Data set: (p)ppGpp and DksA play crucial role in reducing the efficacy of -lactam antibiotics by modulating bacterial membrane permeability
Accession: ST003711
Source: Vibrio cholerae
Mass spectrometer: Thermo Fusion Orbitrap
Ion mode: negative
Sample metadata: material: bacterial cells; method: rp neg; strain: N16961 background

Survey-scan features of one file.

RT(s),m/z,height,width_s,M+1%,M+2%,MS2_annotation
42,132.0301,4.6e4,5,-,-,
42,318.9784,3.8e4,9,-,-,
42,274.8873,3.8e4,9,-,-,
44,146.0458,2.1e7,7,5,-,C5H8NO4-
44,197.8081,6.0e6,11,-,-,
44,195.8112,4.7e6,11,-,-,
44,199.8050,2.9e6,11,2,22,
44,245.0433,2.1e6,7,6,-,C6H14O8P-
44,96.9694,1.6e6,11,-,-,H2O4P-
44,128.0352,1.5e6,7,-,-,
44,229.0120,1.1e6,7,5,2,C5H10O8P-
44,266.0049,1.0e6,5,-,-,
44,259.0226,8.8e5,7,7,-,
44,215.0328,8.4e5,7,-,-,
44,102.0559,7.0e5,7,-,-,
44,171.0063,6.3e5,7,2,-,
44,168.9907,4.0e5,7,-,-,C3H6O6P-
44,237.0617,3.9e5,5,-,-,C8H13O8-
44,193.8157,2.8e5,11,-,-,
44,217.0299,2.7e5,7,-,-,
44,300.0492,2.7e5,7,-,-,
44,194.9466,2.5e5,7,-,-,
44,78.9589,1.6e5,12,-,-,
44,172.8425,1.3e5,7,-,-,
44,174.8395,1.3e5,7,-,-,
44,198.8084,1.3e5,11,-,-,
44,318.0597,1.2e5,5,-,-,
44,270.9109,1.1e5,5,-,-,
44,176.9360,1.1e5,7,-,-,
44,196.8114,1.0e5,11,-,-,
44,308.8847,7.5e4,5,-,-,
44,272.9080,6.8e4,5,-,-,
44,266.9678,6.1e4,5,-,-,
44,331.0551,5.1e4,7,-,-,
44,289.0332,4.8e4,7,-,-,
44,358.0546,4.7e4,5,-,-,
44,142.9750,4.6e4,27,-,-,
44,203.7991,4.5e4,11,-,-,
46,213.0170,4.4e5,7,-,-,C5H10O7P-
46,565.0481,2.1e5,14,15,4,Uridine diphosphate glucose; C15H24N2O17P2 [M-H]-
